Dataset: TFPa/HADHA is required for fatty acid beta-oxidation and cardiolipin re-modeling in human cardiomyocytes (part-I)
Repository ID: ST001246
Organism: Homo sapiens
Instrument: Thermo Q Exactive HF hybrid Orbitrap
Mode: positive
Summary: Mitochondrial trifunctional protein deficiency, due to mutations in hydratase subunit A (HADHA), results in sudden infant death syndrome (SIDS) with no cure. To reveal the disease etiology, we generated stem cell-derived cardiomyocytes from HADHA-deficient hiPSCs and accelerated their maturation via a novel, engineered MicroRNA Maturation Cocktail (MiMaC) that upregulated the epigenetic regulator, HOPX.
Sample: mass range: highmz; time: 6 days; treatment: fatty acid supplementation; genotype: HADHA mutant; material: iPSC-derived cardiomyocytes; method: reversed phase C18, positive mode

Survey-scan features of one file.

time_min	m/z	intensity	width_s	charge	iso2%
4.47	1205.8256	6.6e4	2	1	-
4.47	1661.0616	5.8e4	3	-	-
4.47	1252.2826	5.7e4	3	-	-
4.47	1735.9660	4.3e4	3	-	-
4.47	1221.2924	4.1e4	2	2	-
4.47	1240.2783	4.1e4	4	1	70
4.47	1676.0168	3.9e4	2	1	72
4.47	1598.0568	3.8e4	5	-	-
4.47	1721.9985	3.8e4	4	1	-
4.47	1680.0306	3.8e4	4	-	-
4.47	1707.0329	3.7e4	4	-	-
4.47	1273.7848	3.7e4	3	-	-
4.47	1733.9812	3.6e4	3	-	-
4.47	1654.0264	3.6e4	4	-	-
4.47	1614.0435	3.6e4	3	-	-
4.47	1744.0134	3.5e4	4	-	-
4.47	1260.7711	3.5e4	3	2	-
4.47	1310.7416	3.5e4	3	2	-
4.47	1837.9273	3.5e4	1	-	-
4.47	1263.2810	3.4e4	4	2	-
4.47	1636.0286	3.4e4	3	-	-
4.47	1696.0188	3.4e4	2	-	-
4.47	1294.2675	3.3e4	4	-	-
4.47	1252.7843	3.7e4	3	2	-
4.47	1711.0665	3.6e4	3	1	-
4.47	1256.2935	3.5e4	3	2	-
4.47	1765.9919	3.5e4	1	-	-
4.48	1623.0654	1.2e5	3	1	76
4.48	1663.0846	9.8e4	4	1	-
4.48	1640.0546	8.3e4	3	-	-
4.48	1205.3231	5.6e4	2	1	-
4.48	1243.7970	5.4e4	3	1	-
4.48	1644.0577	5.4e4	3	1	-
4.48	1743.0030	5.3e4	4	-	-
4.48	1273.2799	4.6e4	3	1	-
4.48	1662.0635	4.6e4	5	-	-
4.48	1264.2792	4.2e4	2	-	-
4.48	1754.9926	4.1e4	2	-	-
4.48	1680.1575	4.1e4	2	1	-
4.48	1590.0385	4.1e4	2	1	-
4.48	1634.1043	4.1e4	3	1	-
4.48	1655.0364	4.1e4	4	1	-
4.48	1567.0622	4.0e4	3	1	-
4.48	1671.0488	3.9e4	2	1	-
4.48	1677.0192	3.9e4	2	-	-
4.48	1750.9937	3.9e4	2	-	-
4.48	1706.0336	3.8e4	2	-	-
4.48	1724.0109	3.7e4	3	-	-
4.48	1620.0558	3.7e4	3	1	-
4.48	1581.0773	3.5e4	2	-	-
4.48	1747.9990	3.5e4	1	1	-
4.48	1761.9792	3.5e4	2	-	-
4.48	1250.2711	3.5e4	3	-	-
4.48	1223.7990	3.3e4	2	-	-
4.48	1649.0786	6.3e4	4	-	-
4.48	1571.0277	4.6e4	4	-	-
4.48	1736.9766	4.1e4	4	1	79
4.48	1701.0183	4.0e4	4	-	-
4.48	1682.0386	3.9e4	3	1	-
4.48	1679.0338	3.9e4	4	-	-
4.48	1726.0241	3.9e4	4	-	-
4.48	1734.9680	3.8e4	3	-	-
4.48	1795.9517	3.6e4	3	-	-
4.48	1293.2616	3.5e4	3	2	-
4.48	1601.0797	1.2e5	3	1	-
4.48	1685.0702	9.3e4	3	-	-
4.48	1612.1248	8.0e4	2	1	38
4.48	1618.0514	4.6e4	4	-	-
4.48	1518.0466	4.2e4	2	1	73
4.48	1239.7742	4.0e4	3	1	60
4.48	1757.9816	3.7e4	2	-	-
4.48	1759.9777	3.6e4	3	-	-
4.48	1294.7726	3.5e4	3	2	-
4.48	1540.0271	3.5e4	2	1	69
4.49	1650.0826	7.0e4	3	1	-
4.49	1605.0946	4.0e4	3	1	-
4.49	1678.0166	3.7e4	3	-	-
4.49	1566.0624	3.7e4	3	-	-
4.49	1341.4012	3.6e4	2	-	-
4.49	1727.0200	3.4e4	3	-	-
4.50	1627.1005	8.3e4	4	1	-
4.50	1580.0942	6.0e4	3	-	-
4.50	1529.0760	4.6e4	4	-	-
4.50	1572.0334	3.9e4	4	-	-
4.50	1599.0641	8.6e4	5	1	-
4.50	1573.0436	7.7e4	2	1	-
4.50	1549.0423	6.2e4	4	1	-
4.50	1651.0901	3.9e4	2	-	-
4.51	1527.0606	4.9e4	3	1	-
4.51	1629.0939	4.0e4	3	-	-
4.51	1606.1265	3.5e4	1	-	-
4.51	1593.0476	3.4e4	2	1	-
4.55	1610.1231	4.3e4	2	1	-
4.55	1713.0969	3.3e4	2	1	-
4.55	1225.7187	2.7e5	3	1	24
4.55	1588.1380	1.1e5	5	-	-
4.55	1219.7031	4.7e4	3	1	26
4.55	1715.1222	4.1e4	2	1	34
4.56	1283.6751	3.9e4	3	1	57
4.56	1691.1156	4.0e4	2	1	-
4.56	1206.7442	6.8e4	3	-	-
4.57	1691.0906	3.8e4	1	-	-
4.57	1251.7572	3.0e5	2	1	34
4.57	1625.0827	9.1e4	2	1	-
4.57	1706.0774	7.4e4	2	1	66
4.58	1728.0606	5.5e4	2	1	55
4.58	1684.0940	9.7e4	2	1	-
4.58	1601.0783	2.1e5	2	1	103
4.58	1588.0354	5.0e4	1	-	-
4.58	1660.0404	4.3e4	1	1	-
4.58	1674.9926	3.9e4	1	1	82
4.58	1579.0956	3.4e5	2	1	60
4.58	1594.0550	3.1e5	2	1	57
4.58	1557.1150	2.6e5	3	1	35
4.58	1616.0367	2.6e5	2	1	59
4.58	1229.7738	6.9e4	3	1	47
4.58	1569.0580	6.7e4	2	-	-
4.58	1610.0121	6.6e4	1	1	65
4.58	1668.0892	5.0e4	1	-	-
4.58	1978.2840	4.9e4	1	1	-
4.58	1592.0501	4.5e4	1	-	-
4.58	1609.0485	4.2e4	1	-	-
4.58	1598.0637	4.2e4	1	-	-
4.59	1550.0926	3.1e5	2	1	61
4.59	1522.5813	2.8e5	2	1	-
4.59	1527.0595	2.7e5	2	1	58
4.59	1549.0499	2.0e5	1	-	-
4.59	1576.0593	1.6e5	2	1	-
4.59	1570.0605	1.3e5	2	1	-
4.59	1583.0268	1.0e5	1	-	-
4.59	1542.0598	8.9e4	2	-	-
4.59	1545.0719	7.8e4	2	1	109
4.59	1899.8539	7.6e4	2	-	-
4.59	1568.1056	7.0e4	1	-	-
4.59	1635.0938	6.1e4	2	-	-
4.59	1913.8585	6.1e4	2	-	-
4.59	1585.0437	5.5e4	2	-	-
4.60	1531.1022	3.4e5	3	-	-
4.60	1472.5967	2.6e5	4	2	-
4.60	1516.0596	2.5e5	2	1	68
4.60	1501.5865	1.7e5	2	1	-
4.60	1863.3741	1.6e5	3	1	48
4.60	1511.5894	1.6e5	2	1	-
4.60	1862.8748	1.5e5	3	-	-
4.60	1504.5854	1.4e5	2	-	-
4.60	1489.5876	1.2e5	5	1	-
4.60	1866.8756	1.1e5	3	1	-
4.60	1873.3749	1.1e5	3	2	-
4.60	1836.8850	1.0e5	5	-	-
4.60	1493.0797	9.0e4	1	-	-
4.60	1499.0843	8.9e4	6	-	-
4.60	1850.8716	8.8e4	5	-	-
4.60	1880.3618	7.6e4	4	-	-
4.60	1450.0715	7.2e4	2	-	-
4.60	1848.8742	7.0e4	2	-	-
4.60	1837.8636	6.6e4	2	-	-
4.60	1947.8126	5.9e4	3	-	-
4.60	1663.1034	4.6e4	2	-	-
4.60	1930.8383	4.6e4	2	-	-
4.61	1815.8923	4.0e5	3	1	41
4.61	1471.1099	2.8e5	5	1	110
4.61	1480.5835	2.0e5	2	1	-
4.61	1533.0998	1.8e5	2	-	-
4.61	1840.3793	1.7e5	3	1	-
4.61	1823.3845	1.7e5	3	1	89
4.61	1421.1036	1.7e5	2	1	-
4.61	1491.6016	1.6e5	2	-	-
4.61	1854.8768	1.5e5	3	1	-
4.61	1840.8793	1.5e5	4	1	-
4.61	1478.5932	1.5e5	3	-	-
4.61	1928.8252	1.4e5	2	-	-
4.61	1855.3756	1.4e5	2	1	-
4.61	1843.3758	1.2e5	1	1	-
4.61	1879.8565	1.1e5	2	-	-
4.61	1463.6079	9.5e4	3	-	-
4.61	1851.3713	9.2e4	4	2	-
4.61	1846.8743	8.8e4	5	-	-
4.61	1474.6081	8.3e4	4	-	-
4.62	1804.3970	2.0e5	2	2	-
4.62	1830.8837	1.4e5	2	1	-
4.62	1663.9852	1.3e5	3	-	-
4.62	1864.8777	1.2e5	3	-	-
4.62	1446.5931	1.2e5	3	1	-
4.62	1453.6146	9.9e4	2	-	-
4.62	1928.4886	9.7e4	2	-	-
4.62	1833.8712	9.4e4	2	2	-
4.62	1682.9652	8.9e4	2	-	-
4.63	1406.9811	3.4e5	3	-	-
4.63	1793.8912	2.9e5	3	1	-
4.63	1663.3157	2.9e5	3	1	-
4.63	1757.4202	2.9e5	3	2	-
4.63	1446.1012	2.3e5	3	-	-
4.63	1897.8408	2.2e5	3	1	-
4.63	1823.8837	2.1e5	5	1	-
4.63	1794.3935	2.1e5	3	2	-
4.63	1819.8885	2.0e5	3	1	98
4.63	1407.4062	1.8e5	3	-	-
4.63	1820.3768	1.7e5	3	1	99
4.63	1792.8958	1.6e5	3	-	-
4.63	1776.3965	1.5e5	2	2	-
